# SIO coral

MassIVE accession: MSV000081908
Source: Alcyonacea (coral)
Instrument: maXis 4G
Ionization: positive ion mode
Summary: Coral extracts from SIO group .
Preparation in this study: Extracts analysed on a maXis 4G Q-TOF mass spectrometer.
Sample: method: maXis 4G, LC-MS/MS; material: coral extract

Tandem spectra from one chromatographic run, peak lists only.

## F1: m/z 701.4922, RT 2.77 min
LARGE (15-100%): [701.4946]
SMALL (0-15%): [213.0699,243.1113,410.1886,473.2307,482.3282,649.8934,699.3832]

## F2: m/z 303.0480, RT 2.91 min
LARGE (15-100%): [259.9936,261.0017,261.9904,303.0494]
SMALL (0-15%): [105.0705,154.0651,172.1151,174.0598,181.0773,182.0879,183.0690,198.0708,231.9648,260.9395,262.9933,264.0083,276.1655,276.1886,285.1093,301.1876]

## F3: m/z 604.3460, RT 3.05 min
LARGE (15-100%): [153.0995,604.3445]
SMALL (0-15%): [127.0927,199.1036,214.1264,227.1004,233.1006,245.0905,261.0849,266.2498,320.3074,326.1766,343.1253,350.3103,382.7179,384.7341,438.3695,449.2603,456.2004,457.2863,465.7930,466.2987,472.7571,483.7902,485.8028,491.3558,497.7914,498.3040,501.3373,506.2841,513.7516,514.7885,564.3391,572.3542,595.8284,596.3237]

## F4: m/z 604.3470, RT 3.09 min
LARGE (15-100%): [227.1008,604.3464]
SMALL (0-15%): [153.1013,165.0719,193.0940,197.1002,199.1099,212.1044,245.0963,251.1603,261.0842,266.2475,267.2539,300.0980,326.1678,348.1315,384.7404,385.7470,403.7286,412.2314,431.2549,440.2252,447.2491,452.2961,465.7966,466.2979,479.3176,497.7951,498.2916,501.3405,505.7831,511.3003,539.2995,573.3560,595.8325,596.3281]

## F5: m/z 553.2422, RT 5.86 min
LARGE (15-100%): [453.2280,465.1898,509.2503,526.2501,553.2419]
SMALL (0-15%): [156.1388,451.1808,466.1906,479.2068,481.2527,482.2609,496.2021,496.5676,524.1940,525.2437,526.2032,536.2352]

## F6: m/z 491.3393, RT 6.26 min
LARGE (15-100%): [265.1463,283.1564,301.1678,302.1703,491.3421]
SMALL (0-15%): [191.1756,222.1348,246.1111,266.1521,284.1304,284.1604,302.1277,303.1773,304.2059,435.2796]

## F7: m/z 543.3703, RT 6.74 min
LARGE (15-100%): [291.1621,309.1731,310.1732,327.1826]
SMALL (0-15%): [105.0704,109.0993,114.9223,136.0640,138.0591,173.0448,177.0857,185.1171,194.0527,199.1428,205.1526,215.1248,235.0749,248.1244,270.0737,292.1656,293.1840,301.1199,309.2488,311.1788,314.2452,328.1884,329.1891,331.2061,333.1680,345.1955,355.1776,369.3337,462.8177]

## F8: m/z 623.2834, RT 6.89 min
LARGE (15-100%): [561.2462,562.2501,623.2844]
SMALL (0-15%): [195.0776,208.9736,241.1377,249.1224,263.1187,413.9804,489.2678,494.6741,505.3479,517.2482,518.2678,519.2019,533.2527,540.0049,543.2476,545.2522,546.2666,558.0089,563.2603,564.2711,565.2675,566.2657,573.2502,574.2361,605.2819,606.2861,608.2744,620.4280]

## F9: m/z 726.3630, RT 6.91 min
LARGE (15-100%): [547.2690,573.2502,574.2534,579.2953,580.2966,605.2751,639.3206,726.3623]
SMALL (0-15%): [344.2364,459.2020,474.2341,475.2403,491.2381,498.2415,506.2675,507.2640,519.2634,520.2794,529.2587,531.2444,535.2778,544.2419,545.2610,546.2614,548.2665,549.2687,562.2587,565.2590,578.2859,578.9677,580.2428,581.2966,606.2766,640.3247,666.3444,695.3369]

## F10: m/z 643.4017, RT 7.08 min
LARGE (15-100%): [341.1775,342.1819]
SMALL (0-15%): [162.0996,223.0608,231.0648,250.0818,323.0826,325.2051,343.1832,343.2124,345.1688,354.9711,359.1864,360.1850,361.2063,400.2785,412.7131,640.3439]

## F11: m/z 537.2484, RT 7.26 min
LARGE (15-100%): [437.2303,449.1985,509.2524,537.2487]
SMALL (0-15%): [215.1711,307.1933,342.1668,394.2168,407.1781,407.2191,408.1929,409.2412,421.1953,435.1844,435.2239,438.2423,449.2438,450.2007,461.2129,463.2095,464.2086,465.2119,466.2733,480.1267,480.2109,481.2588,482.2557,494.2321,508.2087,510.2564,511.2556,519.2544]

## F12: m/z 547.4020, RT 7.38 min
LARGE (15-100%): [293.1769,311.1873,329.2002,330.2016,547.4007]
SMALL (0-15%): [259.1252,294.1868,295.1978,311.3536,312.1531,312.1902,313.1885,313.2234,315.0118,331.2029,405.1882,412.3631,433.3015,488.0086,545.3696]
